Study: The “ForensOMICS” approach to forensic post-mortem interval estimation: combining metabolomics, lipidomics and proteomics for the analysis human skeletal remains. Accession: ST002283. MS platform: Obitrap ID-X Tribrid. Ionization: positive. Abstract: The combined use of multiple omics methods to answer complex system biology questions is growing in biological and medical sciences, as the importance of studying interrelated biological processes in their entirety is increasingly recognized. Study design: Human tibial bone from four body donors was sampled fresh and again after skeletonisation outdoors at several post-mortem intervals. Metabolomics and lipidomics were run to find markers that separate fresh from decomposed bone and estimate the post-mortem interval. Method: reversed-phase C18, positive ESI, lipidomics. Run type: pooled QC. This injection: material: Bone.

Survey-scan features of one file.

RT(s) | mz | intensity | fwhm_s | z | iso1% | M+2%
227 | 1057.7195 | 6.5e5 | 4 | - | - | -
227 | 443.2685 | 5.8e5 | 5 | - | - | -
228 | 671.4855 | 2.0e6 | 6 | 1 | 46 | -
228 | 664.4367 | 1.7e6 | 3 | 2 | 67 | -
228 | 611.4258 | 1.5e6 | 6 | - | - | -
228 | 977.7253 | 1.5e6 | 6 | 1 | 59 | -
228 | 672.4337 | 1.1e6 | 3 | - | - | -
228 | 620.4101 | 1.0e6 | 3 | - | - | -
228 | 610.2442 | 1.0e6 | 4 | - | - | -
228 | 613.4427 | 9.8e5 | 12 | - | - | -
228 | 691.5107 | 8.2e5 | 6 | - | - | -
228 | 628.4073 | 7.8e5 | 3 | 2 | 63 | -
228 | 631.4539 | 7.1e5 | 9 | 1 | 37 | -
228 | 751.5181 | 5.9e5 | 5 | - | - | -
228 | 385.2933 | 5.4e5 | 3 | - | - | -
228 | 647.4488 | 5.1e5 | 7 | - | - | -
228 | 708.9647 | 1.7e6 | 3 | - | - | -
228 | 796.5140 | 1.5e6 | 4 | - | - | -
228 | 686.9516 | 1.4e6 | 3 | - | - | -
228 | 733.5460 | 1.2e6 | 5 | - | - | -
228 | 997.6970 | 1.1e6 | 5 | 1 | 54 | -
228 | 650.4205 | 1.1e6 | 3 | - | - | -
228 | 1041.7255 | 1.0e6 | 5 | 1 | 47 | -
228 | 840.5397 | 9.7e5 | 6 | - | - | -
228 | 953.6727 | 8.3e5 | 5 | - | - | -
228 | 1085.7518 | 8.2e5 | 5 | - | - | -
228 | 1173.8034 | 7.8e5 | 5 | - | - | -
228 | 1129.7778 | 7.5e5 | 5 | - | - | -
228 | 598.3973 | 5.1e5 | 3 | 2 | 75 | -
230 | 440.3268 | 1.5e6 | 6 | 1 | 32 | 30
230 | 728.5878 | 1.8e6 | 7 | 1 | 45 | -
230 | 371.3162 | 1.5e6 | 5 | 1 | 27 | -
230 | 603.4604 | 6.1e5 | 10 | - | - | -
230 | 418.3453 | 5.7e5 | 5 | - | - | -
231 | 393.2981 | 1.3e6 | 4 | - | - | -
231 | 396.2323 | 1.1e6 | 2 | - | - | -
231 | 666.5292 | 7.2e5 | 18 | - | - | -
231 | 532.2065 | 6.7e5 | 5 | - | - | -
231 | 628.5140 | 5.5e5 | 6 | - | - | -
231 | 909.6217 | 5.3e5 | 2 | - | - | -
